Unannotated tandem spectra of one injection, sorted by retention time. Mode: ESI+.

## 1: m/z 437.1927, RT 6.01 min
large at m/z 437.1919 304.1177 303.1432 303.1189 290.0779 132.0288.
small at m/z 431.1606 351.1875 313.1955 299.2571 296.6903 285.9250 283.2789 282.2794 276.9310 268.2598 266.1022 246.0614 235.1372 223.1020 201.0132 187.1653 177.1612 162.9455 155.0007 152.0402 146.0941 99.0458.

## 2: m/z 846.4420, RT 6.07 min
large at m/z 808.0275 803.9103 703.6614 661.6158 609.3053 577.8224 555.1410 517.1898 473.1676 472.0223 437.1943 432.2348 429.2889 417.2486 417.2175 416.2166 415.2108 378.8554 337.0925 307.1424 283.0215 281.1372 184.0717 147.0617 135.0788 127.0404 120.0915 119.0856.

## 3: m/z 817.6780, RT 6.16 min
large at m/z 616.6241 598.2224 444.7353 418.7689 227.1737 227.1348 207.9923 185.0748 184.0712 146.1616 107.9646.
small at m/z 673.6334 649.3813 600.2662 579.3096 509.2683 507.9950 477.2760 474.4832 465.0731 464.3060 437.1830 415.2249 368.9880 360.2121 357.2828 274.0837 213.0513.

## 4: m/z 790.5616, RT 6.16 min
large at m/z 606.5535 605.5531 603.5485 400.0063 378.2057 341.2969 339.2943 217.0597 184.0709 169.0668.
small at m/z 788.5996 768.5178 717.2685 670.9659 656.9768 606.6439 519.3170 491.1997 461.1843 453.1721 438.1986 355.2865 352.2952 185.0753 184.1076 159.0913 136.0727 123.9385.

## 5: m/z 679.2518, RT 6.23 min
large at m/z 616.6736 452.1403 438.1971 437.1970 367.1465 366.1374 365.1335 338.1089 337.1020 321.1937 204.1030 184.0707 119.0873.
small at m/z 408.2427 363.2445 346.9798 343.8836 335.2496 335.1913 292.2934 291.2271 291.1864 267.1543 264.2657 236.2576 185.0881 138.0485 125.0920.

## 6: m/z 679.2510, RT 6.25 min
large at m/z 366.1364 365.1353 337.1042 204.0801.
small at m/z 537.1393 480.2160 455.1588 438.1899 426.6649 399.1834 376.9424 372.9161 369.1964 367.1343 365.1955 362.2068 342.1750 339.1075 338.1711 338.1079 337.2249 326.9802 264.2643 241.1314 221.1340 133.0816 102.0597 91.0553.

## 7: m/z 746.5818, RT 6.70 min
large at m/z 607.5641 606.5487 605.5502 603.5266 407.1740 339.2809 185.0761 184.0710 104.1060.
small at m/z 743.4511 633.2474 605.6362 604.5413 518.3372 471.8329 408.1786 407.2474 406.2571 393.1736 375.2582 365.1292 356.2242 313.3555 265.2570 264.2661 133.0818 126.1302 126.0521.

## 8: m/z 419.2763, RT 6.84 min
large at m/z 419.2725 415.6583 378.2326 353.1911 336.3313 322.1490 321.2167 321.1384 313.2027 307.2887 303.1766 293.1254 284.1564 247.0760 242.1822 221.0506 199.0986 184.0728 169.0694 162.0511 160.0304 155.0726 146.9804 133.0954 131.0053 121.0694 120.0893 108.0451.

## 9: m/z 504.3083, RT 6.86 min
large at m/z 478.3185 462.2662 461.2626 452.2117 446.2707 445.2674 430.3438 389.1235 365.3103 361.2729 345.2930 342.3053 341.3031 321.2469 293.2217 255.1973 240.1046 194.9996 188.0939 173.1308 165.0892 164.0054 146.9798 145.9949 133.0931 120.9658 107.0864 104.1064.

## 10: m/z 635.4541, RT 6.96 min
large at m/z 581.2464 367.1400 366.1384 365.1354 356.2152 355.2127 337.2078 133.0853.
small at m/z 582.2434 427.1992 391.1852 366.2703 356.2539 355.2902 353.1776 345.1454 341.2160 336.2986 333.2549 322.2740 294.1791 291.2278 221.1320 202.0858 189.0959 184.0838 165.0883 95.0028.

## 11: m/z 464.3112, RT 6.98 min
large at m/z 464.3056 393.3905 393.1938 357.1730 350.6631 339.1619 327.2935 320.1900 312.3383 279.2222 267.1122 258.0095 254.2524 244.0981 240.2682 208.0441 199.1456 184.0738 174.1344 173.1299 166.0948 161.1113 129.1351 128.0710 112.1099 107.0874 107.0536 95.0862.

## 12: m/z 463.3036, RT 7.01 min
large at m/z 463.3013 379.3398 339.1888 337.1562 310.3095 297.2390 296.9409 294.3129 292.2960 291.1324 268.1757 256.1322 246.9421 243.1208 219.1267 212.0777 204.1316 200.9883 198.0540 168.0373 136.0125 131.0919 98.9827 95.0785.
small at m/z 282.2733 251.1238 188.0615 184.0704.

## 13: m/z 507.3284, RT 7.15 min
large at m/z 507.3285 462.2652 461.2636.
small at m/z 505.3278 463.2693 444.2511 443.2499 381.3091 363.2865 342.3050 341.3029 313.1991 243.1204 227.1317 195.0032 176.9999 173.1387 171.1409 167.0412 166.0074 163.1105 155.0074 145.9954 142.0587 140.0856 122.0293 118.0352 95.0841.

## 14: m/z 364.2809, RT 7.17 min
large at m/z 348.3601 347.3339 346.3295 345.3239 341.3594 265.2795 264.2693 263.0888 259.0993 227.0300 184.0695 161.1313 150.1104 149.1055 134.0881 125.0044 121.0979 109.0641 95.0706.
small at m/z 345.3896 308.2934 266.2842 228.9781 192.9479 173.1389 162.1398 153.0863 137.1110.

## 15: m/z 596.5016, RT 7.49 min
large at m/z 563.3160 455.1673 433.8232 400.3163 344.2509 338.2005 333.3048 328.2144 321.2386 292.2354 286.3098 274.0967 271.3163 270.3123 240.2617 207.0980 204.0858 194.1120 191.1736 184.0671 163.0420 155.0083 149.0233 128.0799 122.0776 120.0893 119.0842 117.0675.

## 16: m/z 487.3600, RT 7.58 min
large at m/z 487.3607 484.5363 471.2154 359.1845 343.2131 285.2602 247.1231 232.1143.
small at m/z 431.2397 421.3073 371.2369 348.1807 321.2508 320.2859 286.3154 270.3121 263.0695 256.3007 249.1398 201.1263 199.0146 184.0942 184.0726 175.0090 164.0183 157.0071 140.0692 123.1166.

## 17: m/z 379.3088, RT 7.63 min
large at m/z 379.3091 338.2005 322.3131 306.2825 227.1736 227.1437 213.0686 185.1366 185.0826 184.0730 179.1380 169.0797 166.0689 124.9989 105.0718 98.9885.
small at m/z 377.3555 377.3169 357.2150 338.3065 312.3308 311.1790 303.1212 300.1865 273.1793 260.1401 251.1959 116.0695.

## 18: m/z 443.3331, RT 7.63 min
large at m/z 443.3334 355.2077 350.2496 258.0443 184.0693 183.1163 141.0330 131.0280 128.1181 127.0717.
small at m/z 424.3250 409.3759 407.3351 343.2165 339.2168 329.2055 323.3168 282.2829 252.1416 182.9899 180.9599 180.0678 178.1231 177.1640 131.0826 130.1330 129.1340 103.1228.

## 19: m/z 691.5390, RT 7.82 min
large at m/z 553.5345 552.5451 551.5165 550.5134 186.0764 184.0717.
small at m/z 691.5326 656.4670 536.8353 413.2583 373.2809 367.1419 365.1334 363.1646 361.1940 337.1556 335.2675 321.2333 285.3102 278.2858 254.2518 221.1112 219.1734 204.1000 189.1587 146.9870 139.0593 125.0003.

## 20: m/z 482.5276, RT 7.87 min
large at m/z 482.5266 465.5173 464.5204 341.2932 340.2840 319.1838 299.0614 282.3094 257.1765 255.2943 254.2836 240.2618 230.2444 209.0745 208.1643 199.0846 195.1327 184.0758 177.1614 172.0785 165.0918 158.0600 152.1114 127.0920 113.1329 111.1185 111.0829 109.0973.

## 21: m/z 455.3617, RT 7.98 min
large at m/z 453.3442 439.3412 438.3361 395.3445 383.3515 382.3413 380.3624 379.3251 378.3130 325.3103 214.0856 210.1539 210.0934 207.0302 205.1068 188.0675 184.0762 177.0503 175.1536 174.1457 168.0812 144.0783 133.0611 131.0691 116.1051 115.0951 113.0970 99.0875.

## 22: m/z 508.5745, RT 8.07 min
large at m/z 508.5764 489.4475 477.4408 460.4373 447.3717 405.2795 388.2457 379.2849 377.3478 362.2612 323.1023 313.1988 294.2267 264.2708 263.1305 254.2455 204.1710 186.0764 184.0712 182.0364 177.0449 161.1262 140.0702 129.0829 122.0996 109.0661 104.1061 95.0880.

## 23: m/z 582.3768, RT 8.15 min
large at m/z 459.0820 398.3707 397.3672 335.0420 306.2478 295.9651 286.3065 283.2524 263.2306 225.1229 222.7935 196.0373 186.0114 181.1926 173.0168 155.0100 144.0686 106.0476 97.1049.
small at m/z 521.5754 397.4280 374.2534 292.1947 270.3054 260.2589 227.1288 222.0849 117.0676.

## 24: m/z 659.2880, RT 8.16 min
large at m/z 659.2867 603.4566 520.5157 471.2444 464.3452 387.7726 379.2780 378.2991 373.2010 367.1540 352.0830 323.1864 305.1325 302.1362 301.1867 264.2660 247.2046 204.0862 184.0734 170.0818 166.0820 165.1610 165.0870 157.0845 135.1284 132.1045 119.0852 118.0851.

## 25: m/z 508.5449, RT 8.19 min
large at m/z 508.5455.
small at m/z 491.9451 489.3691 462.1415 416.4374 410.3061 392.3503 371.2601 369.3283 368.2212 344.2268 335.2644 311.2010 302.1534 279.2588 264.2717 256.2609 228.2289 226.2572 212.2340 198.2218 165.1559 162.1323 156.0125 141.0710 133.0852 132.1090 98.9867.

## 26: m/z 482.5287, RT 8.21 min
large at m/z 482.5273 258.2763 254.2803.
small at m/z 468.2379 465.5193 464.5209 441.2791 421.3722 419.3384 416.9766 393.2875 364.9816 341.3261 337.2092 325.1997 308.2967 280.9685 255.2859 240.2693 228.2536 226.2500 223.2150 220.9842 212.2598 210.1825 195.0965 189.1658 129.0966.

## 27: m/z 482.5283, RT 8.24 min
large at m/z 482.5274 464.5192 286.3219 282.3168 258.2760 255.2854 254.2823 226.2503.
small at m/z 441.3625 441.2999 383.3648 380.4279 301.2068 287.1567 283.3460 283.3092 273.2154 251.1202 215.0493 204.0347 202.0971 193.0831 184.0698 161.1287 137.1274 127.1434 127.0919 95.0841.

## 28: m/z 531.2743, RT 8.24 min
large at m/z 317.3236 263.1821 263.1255 135.0778 133.0642 124.0867 120.0890 119.0844 117.0740.
small at m/z 454.7899 382.3108 380.2612 367.1914 336.1927 294.3052 294.2609 275.2399 266.1186 247.2448 234.0260 206.1613 165.0790 142.0262 141.1322 130.0559 109.1056 104.0798 75.0766.

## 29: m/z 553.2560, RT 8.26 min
large at m/z 553.2562 551.3934 550.6539 538.9242 455.2057 439.4104 420.1899 410.3709 409.3725 386.3954 361.2883 358.9268 355.1929 331.2105 311.1341 293.1811 281.0553 271.3163 258.2817 251.1141 238.2110 218.9970 211.1319 210.1538 210.1164 135.0797 123.1144 120.0883.

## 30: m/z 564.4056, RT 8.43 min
large at m/z 562.4057 561.6004 561.3730 445.3772 424.3840 423.3841 420.3490 407.1349 392.3788 286.3123 282.2765 277.1895 273.2189 268.1105 264.2768 218.1301 195.1384 191.1698 184.0742 177.1653 175.0958 168.1506 166.1152 157.1267 149.0248 125.0987 111.1186 104.1077.

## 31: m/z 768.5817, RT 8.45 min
large at m/z 768.5809 627.5298 184.0725.
small at m/z 709.5131 629.5452 341.3044 266.1673 186.0731 185.0755 146.9786.

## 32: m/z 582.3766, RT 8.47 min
large at m/z 398.3699 397.3666 173.0196 155.0090 106.0501.
small at m/z 580.3625 539.5840 441.2623 432.3712 411.3644 410.3590 398.4224 397.4249 395.2335 323.3357 312.2886 295.1892 286.3131 223.0962 221.1408 203.0336 196.0389 184.0698 170.1489 164.0258 156.0125 98.9846 97.1048.

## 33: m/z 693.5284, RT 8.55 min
large at m/z 693.5270 691.5123 552.5078 551.5051 550.5120 549.5157 426.0779 386.2427 369.1596 336.2551 336.1599 335.2505 333.2376 326.2042 301.1412 299.2548 264.2708 256.2686 204.0853 186.0762 185.0734 184.0721 177.1189 168.0643 154.1358 140.0667 139.0569 125.0002.

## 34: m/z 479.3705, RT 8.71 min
large at m/z 479.3738 464.5200 443.8307 431.4505 420.3499 419.3473 418.2974 417.3385 417.2933 402.2881 343.3127 322.2208 310.3284 282.3117 254.2815 240.2687 238.2511 230.2474 226.2533 209.1437 200.1690 167.1751 155.0233 149.0987 142.1663 140.1423 121.0980 111.1187.

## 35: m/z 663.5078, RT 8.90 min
large at m/z 660.6514 525.4996 524.5010 523.4850 522.4875 520.5025 393.2763 294.2750 286.3182 231.1402 137.0997.
small at m/z 617.3655 520.4372 409.3484 326.2946 292.2256 285.2369 277.1367 275.1909 264.1057 259.2020 253.2133 221.0791 184.0686 177.1246 142.0252 127.0607 95.0882.

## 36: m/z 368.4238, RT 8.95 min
large at m/z 368.4231 324.3290 184.0745.
small at m/z 350.1835 338.1647 307.3383 304.1092 298.1448 272.2902 268.2639 264.2675 264.1382 232.0934 217.1216 203.1786 185.1317 176.1102 158.0603 148.1150 147.1127 139.1112 139.0526 133.1049 131.0830 127.0071 123.1080 107.0839 105.0659.

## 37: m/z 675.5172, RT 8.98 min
large at m/z 675.5186 673.5206 184.0715.
small at m/z 672.6004 646.5032 537.5240 536.4984 535.4731 415.3535 409.2199 393.3396 390.3411 389.2696 379.3307 366.1454 321.2398 313.2737 292.2615 288.2667 282.2802 271.2480 263.2408 204.0834 186.0714 147.1151 137.1300 121.0974 110.1048.

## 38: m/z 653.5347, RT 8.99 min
large at m/z 636.5038 618.5289 617.5074 615.5446 600.5109 599.5043 468.4109 355.2884 341.3122 339.2829 338.2759 337.2736 335.2555 326.2409 317.2517 293.2496 286.3166 265.2746 261.2212 229.1921 205.1925 175.1539 162.0970 161.1353 137.1356 123.1146 109.0975 95.0960.

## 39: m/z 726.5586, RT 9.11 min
large at m/z 726.5610 686.2402 685.2291 684.2359 683.2323 667.4838 666.4819 545.4497 543.4928 542.4877 363.2874 339.2896 337.2732 184.0708 164.0090 146.9808.
small at m/z 687.2598 669.4370 667.2082 587.5305 544.5004 466.3320 392.3002 391.2744 364.2922 185.0762 123.1190 109.1010.

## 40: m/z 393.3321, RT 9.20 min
large at m/z 391.1702 366.3661 320.2508 311.1942 272.2967 205.1242 184.0725 150.0251 149.0220 123.0815 121.0258 117.0721 109.1038 107.0916 105.0680.
small at m/z 376.3067 348.2516 321.1728 268.2671 264.2739 253.2201 249.1150 231.1222 199.0653 185.1317 176.1392 151.1497 133.1003.

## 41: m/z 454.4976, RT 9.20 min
large at m/z 454.4979 451.3888 437.4834 436.4919 413.2656 352.2846 322.2639 255.2917 254.2874 244.2650 127.0496 119.0853.
small at m/z 438.3409 411.2815 394.3456 380.3939 372.3567 369.3439 258.2784 242.2477 227.2581 187.0353 153.1235 147.0355 138.0931 128.1432 113.0952 101.0723.

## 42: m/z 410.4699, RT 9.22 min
large at m/z 410.4701 109.1027.
small at m/z 407.2194 395.3487 394.3747 391.3469 377.3484 370.2534 336.3536 322.3136 302.1361 271.2511 270.3154 242.2846 240.2682 214.2457 186.2226 184.0697 176.1417 171.1074 158.1851 150.0274 132.0989 124.9987 121.1046 114.0632 111.1124 95.0862.

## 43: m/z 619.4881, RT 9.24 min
large at m/z 619.4874 617.7896 617.4648 617.4290 565.2901 565.2360 509.1856 501.4184 453.2906 377.0938 353.1838 340.2546 335.1733 322.2253 321.2413 303.0452 291.2271 283.2491 282.2429 279.1128 278.9230 223.0486 198.1601 184.0718 166.1100 155.0256 147.1172 104.1143.

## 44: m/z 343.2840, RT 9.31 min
large at m/z 341.3589 341.2645 307.2994 285.2870 283.1053 272.7328 265.2725 264.2674 256.2911 241.2706 240.2321 237.2395 229.2038 211.1637 205.1951 197.0675 187.0432 185.0744 184.0736 157.0146 140.0857 138.0532 125.0031 111.1186 109.1015 107.0865 105.0348.
small at m/z 237.1537.

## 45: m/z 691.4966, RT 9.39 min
large at m/z 689.6000 552.5159 551.5051 550.5181 549.4875 548.5033 309.1778 265.2509 185.0749 184.0722 117.0915.
small at m/z 688.6793 550.3986 549.0143 461.3050 421.3611 413.2960 372.2380 364.2614 353.2668 348.3260 321.2478 299.2563 264.2741 184.0991 183.0845 177.1115 169.0492.

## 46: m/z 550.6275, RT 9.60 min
large at m/z 550.6259 548.4238 509.5329 508.5420 492.5515 397.4029 284.2901 283.3164 268.3028 254.2953 95.8651.
small at m/z 548.4578 509.3099 504.3819 489.4396 489.3880 450.1815 405.3243 355.3030 351.1027 310.3005 289.1651 264.2609 255.2073 221.1146 160.0936 131.0670 110.1006.

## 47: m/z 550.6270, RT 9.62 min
large at m/z 550.6277 548.4098 508.5464 505.3986 492.5504 487.3789 433.3179.
small at m/z 547.5286 547.3969 544.4767 510.4448 488.4328 488.3708 471.4055 449.2918 443.1776 432.3139 374.3076 298.3058 287.0291 284.3377 282.2766 268.3027 264.2672 256.2651 222.1148 194.0763 137.1253.

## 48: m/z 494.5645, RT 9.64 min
large at m/z 494.5658 492.5583 476.4735 452.3409 451.3289 434.3248 433.3186 406.3263 405.3267 299.2784 294.2035 236.2365 167.0871.
small at m/z 492.4657 477.8197 435.3184 405.1522 389.1910 354.3352 351.3821 332.0509 296.2974 294.3126 268.2977 254.2469 201.1039 184.0728 141.0781.

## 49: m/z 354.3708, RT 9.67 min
large at m/z 354.3734 352.3532 321.1727 316.1443 300.2920 284.2927 280.3062 267.2683 266.2812 265.2693 264.2660 256.2722 184.0717 151.1447 131.0897 130.1193 124.9986 116.1083 110.0672 102.0926 100.0774 95.0862.
small at m/z 296.3213 236.2425 185.0778 166.0641 163.1439 121.0969.

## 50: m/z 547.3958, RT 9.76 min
large at m/z 545.5714 545.4767 545.3416 544.5576 509.5436 508.5406 508.2413 490.4135 488.3821 487.3730 443.3151 428.3626 417.4192 365.9697 354.2941 308.3002 296.3105 293.2115 285.2432 282.2741 254.2455 196.1420 183.1728 150.0540 120.9645 119.0872 111.1122 106.0194.

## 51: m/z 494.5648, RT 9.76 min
large at m/z 494.5631 455.3361 453.3515 452.3316 451.3265 434.3163 433.3171 405.3247 355.3464 312.3203 311.2497 309.2643 304.1015 297.2823 286.3118 272.2942 269.2486 268.2567 268.2112 254.2799 232.1111 230.1526 210.1134 155.0083 150.1417.
small at m/z 459.4482 251.1959 151.1494.

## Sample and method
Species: Homo sapiens
Mass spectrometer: maXis
Study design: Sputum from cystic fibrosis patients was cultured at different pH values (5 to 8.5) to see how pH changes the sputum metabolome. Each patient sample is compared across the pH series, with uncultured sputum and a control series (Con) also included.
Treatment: culture in medium at set pH
Dose: pH 6.5
Clinical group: cystic fibrosis
Material: cystic fibrosis sputum
Study: WinCF pH Experiment Dec 2015
Accession: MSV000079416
